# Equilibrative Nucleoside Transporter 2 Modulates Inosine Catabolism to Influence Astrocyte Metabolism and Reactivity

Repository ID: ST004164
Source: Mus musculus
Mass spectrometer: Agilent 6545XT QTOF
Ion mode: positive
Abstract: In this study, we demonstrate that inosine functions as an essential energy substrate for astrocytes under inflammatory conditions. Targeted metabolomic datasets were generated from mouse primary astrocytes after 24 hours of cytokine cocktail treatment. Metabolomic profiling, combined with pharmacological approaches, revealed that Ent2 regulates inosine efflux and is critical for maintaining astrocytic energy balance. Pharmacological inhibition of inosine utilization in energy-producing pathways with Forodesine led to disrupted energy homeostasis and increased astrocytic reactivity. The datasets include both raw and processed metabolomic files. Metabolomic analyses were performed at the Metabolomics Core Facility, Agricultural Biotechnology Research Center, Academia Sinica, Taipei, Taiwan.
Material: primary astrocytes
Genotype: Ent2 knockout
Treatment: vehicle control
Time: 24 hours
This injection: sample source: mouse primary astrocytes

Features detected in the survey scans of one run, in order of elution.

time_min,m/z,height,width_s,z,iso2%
9.28,153.138,3.4e2,9,-,-
9.28,551.326,3.4e2,9,-,-
9.28,320.873,2.9e2,5,-,-
9.29,1116.273,3.4e2,4,-,-
9.29,99.099,3.4e2,3,-,-
9.29,252.162,1.2e3,8,-,-
9.29,138.951,3.4e2,14,-,-
9.31,109.064,4.0e2,31,-,-
9.31,1112.637,3.0e2,8,-,-
9.33,153.091,3.0e2,4,-,-
9.34,1114.547,3.3e2,5,-,-
9.34,901.834,3.3e2,4,-,-
9.34,1112.727,2.8e2,3,-,-
9.35,99.099,3.1e2,5,-,-
9.36,1110.553,4.3e2,3,-,-
9.36,116.071,3.8e2,15,-,-
9.36,421.328,2.7e2,7,-,-
9.37,1116.274,3.6e2,5,-,-
9.37,122.096,2.9e2,5,-,-
9.37,142.142,2.6e2,3,-,-
9.38,125.071,3.1e2,8,-,-
9.39,124.076,3.6e2,3,-,-
9.39,84.045,3.2e2,3,-,-
9.39,413.265,3.0e2,4,-,-
9.42,180.998,5.4e2,68,-,-
9.42,55.054,4.1e2,47,-,-
9.43,111.080,4.6e2,6,-,-
9.44,330.232,1.2e3,37,-,-
9.44,411.673,4.1e2,11,-,-
9.44,152.070,2.8e2,5,-,-
9.44,130.159,2.7e2,12,-,-
9.45,175.119,3.2e2,9,-,-
9.45,1112.548,3.0e2,4,-,-
9.46,212.094,5.4e2,247,-,-
9.46,1112.369,3.0e2,7,-,-
9.47,1117.995,2.4e2,4,-,-
9.49,138.951,2.9e2,6,-,-
9.50,139.075,3.3e2,5,-,-
9.52,320.873,2.8e2,16,-,-
9.53,421.328,2.5e2,7,-,-
9.54,375.097,3.0e2,4,-,-
9.54,1116.366,3.2e2,6,-,-
9.57,84.045,3.4e2,14,-,-
9.59,82.998,3.2e2,5,-,-
9.59,107.086,3.1e2,5,-,-
9.59,147.169,3.2e2,4,-,-
9.62,132.076,3.3e2,4,-,-
9.62,152.070,2.5e2,4,-,-
9.63,100.075,3.0e2,4,-,-
9.63,183.101,2.6e2,5,-,-
9.63,263.145,2.6e2,3,-,-
9.64,73.084,4.2e2,21,-,-
9.64,375.097,3.3e2,9,-,-
9.65,111.080,5.0e2,11,-,-
9.65,165.054,3.9e2,10,-,-
9.67,175.119,2.8e2,9,-,-
9.68,182.080,2.8e2,3,-,-
9.69,109.064,4.1e2,20,-,-
9.69,130.159,3.3e2,8,-,-
9.72,100.075,2.7e2,4,-,-
9.73,143.154,3.8e2,25,-,-
9.73,153.138,3.3e2,13,-,-
9.74,116.071,3.0e2,8,-,-
9.76,125.071,3.3e2,7,-,-
9.77,155.069,3.7e2,54,-,-
9.77,250.986,3.4e2,15,-,-
9.78,235.060,5.4e2,136,-,-
9.78,182.081,2.9e2,3,-,-
9.78,337.141,2.6e2,6,-,-
9.79,128.070,3.4e2,10,-,-
9.79,413.264,3.1e2,20,-,-
9.79,147.169,2.8e2,3,-,-
9.79,223.044,2.8e2,3,-,-
9.81,132.076,2.7e2,4,-,-
9.82,99.099,2.8e2,7,-,-
9.83,359.123,6.7e2,131,-,-
9.83,139.075,3.9e2,23,-,-
9.85,153.091,3.9e2,22,-,-
9.86,130.141,3.9e2,40,-,-
9.86,137.097,2.9e2,5,-,-
9.86,121.064,2.8e2,4,-,-
9.86,138.951,2.5e2,5,-,-
9.89,79.054,2.5e2,8,-,-
9.90,116.071,3.6e2,6,-,-
9.90,176.091,3.4e2,13,-,-
9.92,421.328,3.6e2,22,-,-
9.93,111.080,5.9e2,14,-,-
9.93,100.075,3.3e2,20,-,-
9.94,182.080,2.9e2,8,-,-
9.96,430.159,3.0e2,3,-,-
9.97,107.086,2.9e2,25,-,-
9.98,84.045,3.4e2,18,-,-
10.02,375.098,3.3e2,9,-,-
10.02,250.987,2.9e2,6,-,-
10.05,413.264,3.0e2,11,-,-
10.06,85.910,9.6e2,439,-,-
10.06,121.101,5.3e2,88,-,-
10.07,73.085,3.6e2,20,-,-
10.09,130.159,4.5e2,34,-,-
10.09,123.054,3.3e2,3,-,-
10.09,138.951,2.7e2,6,-,-
10.10,147.169,3.6e2,12,-,-
10.10,128.070,3.0e2,4,-,-
10.11,79.054,4.8e2,8,-,-
10.12,153.138,3.1e2,20,-,-
10.13,119.087,2.8e2,7,-,-
10.14,109.064,4.4e2,11,-,-
10.14,99.099,2.7e2,5,-,-
10.17,84.045,4.0e2,3,-,-
10.18,205.035,5.0e2,142,-,-
10.18,139.075,3.7e2,12,-,-
10.19,375.097,2.8e2,6,-,-
10.19,152.070,2.4e2,4,-,-
10.20,124.076,3.3e2,5,-,-
10.22,243.218,1.2e3,31,-,-
10.22,116.071,2.9e2,3,-,-
10.23,137.097,2.9e2,5,-,-
10.24,100.075,3.5e2,3,-,-
10.28,143.154,3.0e2,12,-,-
10.28,375.097,2.6e2,4,-,-
10.29,73.085,3.8e2,9,-,-
10.29,127.075,3.5e2,20,-,-
10.29,223.044,2.6e2,5,-,-
10.30,165.054,3.5e2,3,-,-
10.31,250.986,3.8e2,26,-,-
10.32,320.873,2.6e2,3,-,-
10.33,129.102,2.5e2,4,-,-
10.34,84.045,3.5e2,12,-,-
10.35,200.094,3.4e2,4,-,-
10.39,375.097,3.0e2,5,-,-
10.39,55.054,3.3e2,24,-,-
10.43,123.055,2.5e2,4,-,-
10.44,147.169,3.2e2,10,-,-
10.46,137.097,3.4e2,4,-,-
10.47,391.284,2.6e2,3,-,-
10.48,281.048,6.8e2,147,-,-
10.48,139.075,3.5e2,17,-,-
10.49,108.044,3.6e2,3,-,-
10.50,100.075,3.6e2,6,-,-
10.51,124.077,2.6e2,4,-,-
10.53,112.076,2.6e2,5,-,-
10.53,129.101,3.2e2,4,-,-
10.53,182.081,3.1e2,6,-,-
10.54,128.070,3.1e2,12,-,-
10.55,138.951,2.7e2,5,-,-
10.56,127.075,3.7e2,14,-,-
10.56,124.076,3.3e2,3,-,-
10.56,155.070,2.9e2,4,-,-
10.58,123.055,3.1e2,5,-,-
10.59,111.080,5.7e2,43,-,-
10.60,413.264,2.6e2,10,-,-
10.60,152.070,2.5e2,3,-,-
10.61,421.328,3.9e2,58,-,-
10.64,84.045,3.4e2,14,-,-
10.65,136.062,4.3e2,54,-,-
10.65,73.084,3.0e2,6,-,-
10.66,320.873,2.8e2,4,-,-
10.68,153.091,3.4e2,49,-,-
10.71,153.138,4.0e2,15,-,-
10.72,143.154,2.9e2,6,-,-
10.73,130.142,3.6e2,62,-,-
10.73,127.075,3.5e2,18,-,-
10.73,200.094,3.2e2,2,-,-
10.73,165.054,2.6e2,9,-,-
10.75,139.075,3.3e2,11,-,-
10.76,79.054,3.5e2,4,-,-
10.76,128.070,2.6e2,6,-,-
10.78,130.159,3.6e2,9,-,-
10.83,100.075,3.1e2,15,-,-
10.84,116.071,3.2e2,8,-,-
10.84,137.096,2.6e2,5,-,-
10.84,320.873,2.6e2,8,-,-
10.85,122.096,3.1e2,2,-,-
10.86,84.045,4.0e2,8,-,-
10.88,152.070,2.7e2,3,-,-
10.88,107.086,3.1e2,5,-,-
10.90,155.069,4.1e2,17,-,-
10.92,123.117,2.6e2,5,-,-
10.93,128.070,3.7e2,18,-,-
10.94,130.159,2.9e2,5,-,-
10.94,182.081,2.7e2,5,-,-
10.95,156.961,4.3e2,141,-,-
10.96,78.984,1.0e3,169,-,-
10.96,153.091,3.6e2,17,-,-
10.96,138.951,2.9e2,5,-,-
10.97,165.054,2.6e2,5,-,-
11.01,73.085,3.4e2,6,-,-
11.03,137.097,3.8e2,5,-,-
11.03,84.045,3.7e2,5,-,-
11.05,109.064,4.4e2,38,-,-
11.06,184.073,2.5e2,5,-,-
11.08,320.873,3.2e2,6,-,-
11.08,375.097,3.0e2,7,-,-
11.08,70.065,3.6e2,15,-,-
11.09,111.080,4.9e2,6,-,-
11.10,107.086,2.7e2,6,-,-
11.10,436.111,2.7e2,4,-,-
11.13,139.075,4.3e2,16,-,-
11.15,153.138,3.1e2,4,-,-
11.18,111.080,4.4e2,3,-,-
